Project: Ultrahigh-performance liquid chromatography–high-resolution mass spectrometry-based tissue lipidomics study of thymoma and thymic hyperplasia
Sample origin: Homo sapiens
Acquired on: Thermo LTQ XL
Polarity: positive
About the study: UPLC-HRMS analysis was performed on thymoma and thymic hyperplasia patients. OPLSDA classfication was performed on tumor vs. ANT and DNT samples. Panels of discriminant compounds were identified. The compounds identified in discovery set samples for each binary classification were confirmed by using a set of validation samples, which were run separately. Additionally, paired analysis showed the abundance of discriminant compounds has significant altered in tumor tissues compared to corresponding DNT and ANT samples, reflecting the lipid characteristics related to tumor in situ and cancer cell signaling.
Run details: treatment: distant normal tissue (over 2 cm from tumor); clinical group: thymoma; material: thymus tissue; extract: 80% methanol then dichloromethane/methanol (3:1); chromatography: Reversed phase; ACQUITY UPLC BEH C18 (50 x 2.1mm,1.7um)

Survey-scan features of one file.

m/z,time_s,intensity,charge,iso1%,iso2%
1159.020,968,6.3e3,1,70,-
926.727,968,6.1e3,-,-,-
819.690,968,5.9e3,-,-,-
295.004,968,4.8e3,-,-,-
123.091,968,4.2e3,-,-,-
834.749,968,3.6e3,-,-,-
328.284,968,3.6e3,-,-,-
922.768,969,1.4e4,-,-,-
886.762,969,6.2e3,-,-,-
331.340,969,5.8e3,-,-,-
190.106,969,4.1e3,-,-,-
861.772,969,3.4e3,-,-,-
204.684,969,3.4e3,-,-,-
821.726,970,1.4e4,-,-,-
845.777,970,8.8e3,-,-,-
872.809,970,6.3e3,-,-,-
385.364,970,5.4e3,-,-,-
299.306,970,5.4e3,-,-,-
846.723,970,5.3e3,-,-,-
823.747,970,3.4e3,-,-,-
892.687,971,2.9e4,1,40,-
384.334,971,2.2e4,-,-,-
198.093,971,2.1e4,-,-,-
870.802,971,1.8e4,-,-,-
871.716,971,9.0e3,1,48,-
872.734,971,6.8e3,-,-,-
211.188,971,6.4e3,-,-,-
198.011,971,4.1e3,-,-,-
198.174,971,3.2e3,-,-,-
896.685,972,1.9e4,-,-,-
896.853,972,1.6e4,-,-,-
897.724,972,1.4e4,1,48,-
385.342,972,8.8e3,-,-,-
360.362,972,6.7e3,-,-,-
334.112,972,5.9e3,-,-,-
119.089,972,5.6e3,-,-,-
380.316,972,5.4e3,-,-,-
197.027,972,4.8e3,-,-,-
190.906,972,4.4e3,-,-,-
827.709,972,4.3e3,-,-,-
455.420,972,3.8e3,-,-,-
938.813,973,9.3e3,1,74,-
217.692,973,6.4e3,-,-,-
618.534,973,6.1e3,-,-,-
952.796,973,6.0e3,-,-,-
217.943,973,4.6e3,-,-,-
283.283,973,4.3e3,-,-,-
393.290,973,4.2e3,-,-,-
102.757,973,4.9e4,-,-,-
102.869,973,2.6e4,-,-,-
899.808,973,1.7e4,-,-,-
199.971,973,1.4e4,-,-,-
224.196,973,1.2e4,-,-,-
871.805,973,1.1e4,-,-,-
966.452,973,6.5e3,-,-,-
874.757,973,6.5e3,-,-,-
100.075,973,5.4e3,-,-,-
966.812,973,5.2e3,-,-,-
1041.821,973,4.7e3,1,93,-
198.096,974,2.3e4,-,-,-
1068.348,974,1.9e4,1,81,82
897.843,974,1.1e4,-,-,-
938.792,974,1.1e4,1,72,83
121.125,974,7.7e3,-,-,-
974.817,974,7.6e3,-,-,-
700.626,974,7.4e3,-,-,-
224.447,974,6.9e3,-,-,-
134.987,974,6.1e3,-,-,-
981.868,974,5.9e3,-,-,-
198.015,974,5.4e3,-,-,-
198.177,974,4.8e3,-,-,-
980.864,974,4.7e3,-,-,-
272.938,974,4.3e3,-,-,-
283.644,974,3.7e3,-,-,-
891.683,975,5.2e4,-,-,-
876.713,975,4.6e4,-,-,-
896.695,975,2.0e4,1,60,-
870.682,975,1.3e4,1,62,-
870.819,975,9.9e3,-,-,-
870.844,975,9.4e3,1,60,-
844.676,975,6.2e3,-,-,-
315.577,975,5.2e3,-,-,-
458.438,975,5.1e3,-,-,-
250.972,975,5.0e3,-,-,-
426.321,975,5.0e3,-,-,-
942.701,975,3.3e3,-,-,-
896.629,976,7.9e3,-,-,-
1072.347,976,7.1e3,-,-,-
952.832,976,6.9e3,-,-,-
126.055,976,4.8e3,-,-,-
792.376,976,4.2e3,-,-,-
453.388,976,4.2e3,-,-,-
781.710,977,2.8e4,-,-,-
754.691,977,2.0e4,1,47,-
847.743,977,1.5e4,-,-,-
432.238,977,5.6e3,-,-,-
241.614,977,5.1e3,-,-,-
117.102,977,4.9e3,-,-,-
256.176,977,4.6e3,-,-,-
664.455,977,4.0e3,-,-,-
505.434,977,3.9e3,-,-,-
110.060,977,3.5e3,-,-,-
807.726,978,3.7e4,-,-,-
804.780,978,1.7e4,1,58,-
227.164,978,8.7e3,-,-,-
778.764,978,8.5e3,1,49,-
764.572,978,3.6e3,-,-,-
913.803,979,1.2e4,-,-,-
861.772,979,8.6e3,-,-,-
473.394,979,6.3e3,-,-,-
301.126,979,5.4e3,-,-,-
682.488,979,4.8e3,-,-,-
151.035,979,3.7e3,-,-,-
837.694,979,3.2e3,-,-,-
887.791,980,9.5e3,-,-,-
275.278,980,6.9e3,-,-,-
1068.841,980,5.8e3,-,-,-
897.696,980,5.3e3,-,-,-
782.711,980,4.3e3,-,-,-
178.037,980,4.0e3,-,-,-
429.392,981,1.1e4,-,-,-
863.709,981,9.3e3,1,41,-
910.785,981,8.3e3,-,-,-
904.736,981,7.6e3,-,-,-
445.400,981,6.1e3,-,-,-
790.672,981,5.8e3,-,-,-
471.415,981,4.9e3,-,-,-
265.144,981,4.3e3,-,-,-
146.081,981,3.8e3,-,-,-
295.004,981,3.7e3,-,-,-
195.123,981,3.7e3,-,-,-
384.336,982,2.6e4,-,-,-
943.714,982,1.4e4,1,77,-
976.831,982,9.6e3,1,54,-
486.470,982,7.6e3,-,-,-
429.422,982,7.4e3,-,-,-
385.364,982,5.8e3,-,-,-
434.323,982,5.6e3,-,-,-
889.724,982,5.4e3,-,-,-
437.345,982,4.1e3,-,-,-
135.003,982,3.0e3,-,-,-
102.534,983,2.9e4,-,-,-
927.740,983,1.7e4,1,78,-
172.153,983,5.4e3,-,-,-
401.373,983,4.4e3,-,-,-
139.058,983,3.7e3,-,-,-
413.266,983,3.4e3,-,-,-
102.645,984,1.1e4,-,-,-
385.359,984,8.5e3,-,-,-
471.451,984,3.7e3,-,-,-
799.678,985,2.1e4,1,55,-
815.653,985,1.0e4,1,63,-
161.071,985,6.8e3,-,-,-
134.987,985,4.8e3,-,-,-
124.039,985,4.7e3,-,-,-
841.669,986,2.7e4,-,-,-
167.013,986,1.6e4,-,-,-
1188.053,986,8.4e3,-,-,-
843.679,986,4.5e3,-,-,-
1146.367,986,4.1e3,-,-,-
720.553,986,3.4e3,-,-,-
867.685,987,5.1e4,1,57,18
877.798,987,1.2e4,-,-,-
359.371,987,9.6e3,-,-,-
823.748,987,4.6e4,-,-,-
211.943,987,6.4e3,-,-,-
198.092,988,4.6e4,-,-,-
898.877,988,3.0e4,1,79,-
842.672,988,1.5e4,-,-,-
211.692,988,1.4e4,-,-,-
872.555,988,1.3e4,2,101,-
882.764,988,1.3e4,-,-,-
384.371,988,1.1e4,-,-,-
384.364,988,9.6e3,-,-,-
942.810,989,2.5e4,1,36,-
850.763,989,2.3e4,-,-,-
429.537,989,2.1e4,-,-,-
273.494,989,2.0e4,-,-,-
966.452,989,1.6e4,-,-,-
940.830,989,1.4e4,-,-,-
899.675,989,1.4e4,-,-,-
856.743,989,1.3e4,-,-,-
1187.051,989,1.2e4,-,-,-
618.531,989,1.2e4,-,-,-
873.617,989,1.2e4,-,-,-
1142.369,989,1.1e4,-,-,-
198.012,989,9.1e3,-,-,-
198.174,989,8.7e3,-,-,-
315.579,989,8.5e3,-,-,-
190.906,989,7.5e3,-,-,-
383.335,989,6.7e3,-,-,-
790.561,989,6.6e3,-,-,-
949.803,990,4.2e4,1,51,-
873.687,990,3.2e4,-,-,-
218.196,990,3.2e4,-,-,-
224.700,990,3.1e4,2,22,-
199.966,990,2.9e4,-,-,-
899.849,990,2.8e4,1,56,-
899.702,990,2.4e4,-,-,-
895.706,990,2.2e4,-,-,-
218.446,990,1.9e4,-,-,-
916.796,990,1.7e4,-,-,-
224.950,990,1.5e4,-,-,-
914.791,990,1.4e4,-,-,-
872.573,990,1.4e4,3,140,-
1143.368,990,1.3e4,1,99,-
954.811,990,9.2e3,-,-,-
792.362,990,8.4e3,-,-,-
221.412,990,8.3e3,-,-,-
903.808,991,2.1e4,-,-,-
199.971,991,1.9e4,-,-,-
799.856,991,1.8e4,-,-,-
199.964,991,1.7e4,-,-,-
873.894,991,1.3e4,-,-,-
899.692,991,1.2e4,-,-,-
199.961,991,8.4e3,-,-,-
176.107,991,6.6e3,-,-,-
283.839,991,5.5e3,-,-,-
198.099,991,5.4e3,-,-,-
899.835,992,5.0e4,-,-,-
898.729,992,4.9e4,1,67,-
846.718,992,3.0e4,-,-,-
384.335,992,2.4e4,-,-,-
872.630,992,1.5e4,3,142,-
384.330,992,1.5e4,-,-,-
855.746,992,1.2e4,-,-,-
427.390,992,1.1e4,-,-,-
873.043,992,7.9e3,-,-,-
199.916,992,6.7e3,-,-,-
1069.852,992,6.2e3,-,-,-
102.981,993,4.3e4,-,-,-
1043.836,993,1.3e4,-,-,-
241.617,993,9.1e3,-,-,-
280.264,993,7.9e3,-,-,-
283.450,993,5.7e3,-,-,-
853.716,994,1.4e4,-,-,-
940.832,994,1.3e4,1,92,-
338.321,994,1.0e4,-,-,-
880.735,994,9.9e3,-,-,-
956.865,994,9.8e3,-,-,-
339.334,994,8.8e3,-,-,-
922.721,994,7.1e3,-,-,-
283.548,994,6.1e3,-,-,-
139.058,994,4.7e3,-,-,-
873.725,995,3.8e4,-,-,-
940.806,995,1.4e4,-,-,-
982.876,995,7.9e3,-,-,-
385.359,995,6.7e3,-,-,-
968.827,995,5.8e3,-,-,-
898.756,995,4.8e4,-,-,-
873.852,995,1.2e4,-,-,-
473.394,995,7.8e3,-,-,-
429.393,995,7.1e3,-,-,-
846.829,995,7.0e3,-,-,-
265.144,995,5.3e3,-,-,-
894.808,996,9.0e3,-,-,-
100.075,996,7.4e3,-,-,-
130.086,996,7.4e3,-,-,-
977.841,996,6.6e3,-,-,-
198.094,997,2.7e4,-,-,-
103.093,997,1.1e4,-,-,-
863.790,997,1.1e4,-,-,-
384.323,997,9.9e3,-,-,-
572.441,997,7.9e3,-,-,-
978.849,997,7.1e3,-,-,-
873.730,998,1.9e4,-,-,-
945.728,998,7.3e3,-,-,-
881.701,998,6.5e3,-,-,-
792.371,998,4.1e3,-,-,-
783.726,999,2.8e4,-,-,-
914.816,999,2.4e4,1,74,-
912.799,999,2.0e4,-,-,-
865.726,999,8.6e3,-,-,-
299.306,999,5.3e3,-,-,-
116.107,999,4.4e3,-,-,-
102.757,1000,1.9e4,-,-,-
384.364,1000,1.3e4,1,41,-
929.753,1000,9.2e3,-,-,-
205.086,1000,7.6e3,-,-,-
324.217,1000,5.9e3,-,-,-
174.128,1000,5.7e3,-,-,-
457.399,1000,5.5e3,-,-,-
401.373,1000,4.6e3,-,-,-
890.811,1000,4.5e3,-,-,-
471.414,1000,4.2e3,-,-,-
115.123,1001,1.0e4,-,-,-
429.415,1001,9.7e3,-,-,-
458.438,1001,6.1e3,-,-,-
429.368,1002,9.2e3,-,-,-
166.086,1002,3.8e3,-,-,-
764.573,1002,3.7e3,-,-,-
810.743,1003,1.4e4,-,-,-
843.686,1005,1.6e4,-,-,-
901.754,1006,5.2e4,1,47,-
198.098,1006,4.7e4,-,-,-
869.700,1006,3.9e4,-,-,-
854.730,1006,3.6e4,-,-,-
875.698,1006,2.7e4,-,-,-
827.710,1006,2.5e4,1,59,-
901.711,1006,2.2e4,-,-,-
901.898,1006,2.2e4,-,-,-
175.164,1006,9.1e3,-,-,-
283.450,1006,7.3e3,-,-,-
840.746,1006,7.2e3,-,-,-
426.321,1006,7.1e3,-,-,-
199.958,1006,6.3e3,-,-,-
218.700,1006,4.0e4,-,-,-
225.203,1006,2.8e4,-,-,-
218.950,1006,2.1e4,-,-,-
338.331,1006,2.0e4,-,-,-
225.454,1006,1.6e4,-,-,-
966.483,1006,1.4e4,-,-,-
942.845,1006,1.4e4,1,68,-
385.338,1006,1.3e4,-,-,-
618.552,1006,1.3e4,-,-,-
212.196,1006,1.2e4,-,-,-
198.178,1006,1.1e4,-,-,-
1071.869,1006,1.0e4,-,-,-
339.334,1006,9.8e3,-,-,-
180.102,1006,8.4e3,-,-,-
218.825,1006,8.2e3,-,-,-
792.379,1006,7.8e3,-,-,-
294.577,1006,6.8e3,-,-,-
199.972,1006,6.3e3,-,-,-
849.805,1007,4.0e4,1,43,-
442.400,1007,1.8e4,-,-,-
944.826,1007,1.6e4,-,-,-
913.804,1007,1.3e4,-,-,-
385.342,1007,1.2e4,-,-,-
384.325,1007,1.1e4,-,-,-
221.916,1007,1.0e4,-,-,-
198.016,1007,8.9e3,-,-,-
283.547,1007,7.1e3,-,-,-
190.912,1007,5.4e3,-,-,-
144.065,1007,5.3e3,-,-,-
874.871,1008,5.0e4,1,84,-
874.712,1008,4.9e4,1,65,-
198.096,1008,4.4e4,-,-,-
900.889,1008,3.2e4,1,83,-
199.969,1008,3.0e4,-,-,-
103.205,1008,2.4e4,-,-,-
874.625,1008,2.2e4,3,95,-
429.552,1008,1.8e4,-,-,-
900.981,1008,1.8e4,-,-,-
1045.851,1008,1.5e4,1,54,-
356.352,1008,1.3e4,-,-,-
917.810,1008,1.2e4,-,-,-
241.623,1008,1.2e4,-,-,-
875.609,1008,1.2e4,-,-,-
955.851,1008,1.1e4,-,-,-
942.824,1008,1.1e4,1,85,-
577.488,1008,5.7e3,-,-,-
874.903,1009,3.3e4,-,-,-
905.825,1009,2.2e4,-,-,-
900.922,1009,2.2e4,-,-,-
871.764,1009,1.5e4,-,-,-
338.328,1009,1.5e4,-,-,-
874.941,1009,1.5e4,-,-,-
875.922,1009,1.4e4,-,-,-
875.963,1009,1.3e4,-,-,-
958.878,1009,1.3e4,1,51,-
848.840,1009,1.1e4,-,-,-
900.963,1009,1.1e4,-,-,-
315.586,1009,8.0e3,-,-,-
844.688,1009,7.1e3,-,-,-
103.316,1009,6.1e3,-,-,-
870.704,1010,2.3e4,-,-,-
918.811,1010,1.6e4,1,67,-
601.487,1010,1.5e4,-,-,-
856.776,1010,1.3e4,-,-,-
238.095,1010,1.1e4,-,-,-
893.698,1010,1.0e4,-,-,-
130.086,1010,8.2e3,-,-,-
875.744,1011,3.4e4,-,-,-
850.757,1011,9.2e3,-,-,-
931.773,1011,5.5e3,-,-,-
284.295,1012,4.3e3,-,-,-
242.175,1013,9.3e3,-,-,-
822.783,1013,7.5e3,-,-,-
952.831,1014,3.3e4,1,57,-
917.833,1014,1.5e4,-,-,-
874.686,1014,1.4e4,-,-,-
872.798,1014,8.4e3,-,-,-
642.603,1014,5.5e3,-,-,-
601.471,1014,5.5e3,-,-,-
283.645,1014,4.4e3,-,-,-
720.555,1014,8.2e3,-,-,-
241.627,1014,5.9e3,-,-,-
769.696,1014,5.1e3,-,-,-
124.039,1014,5.0e3,-,-,-
237.112,1014,3.9e3,-,-,-
914.815,1015,2.5e4,-,-,-
954.847,1015,2.0e4,-,-,-
978.845,1015,8.2e3,-,-,-
223.149,1015,7.8e3,-,-,-
460.270,1015,4.6e3,-,-,-
916.829,1016,2.5e4,-,-,-
275.278,1016,9.3e3,-,-,-
904.744,1016,7.1e3,-,-,-
135.003,1016,5.3e3,-,-,-
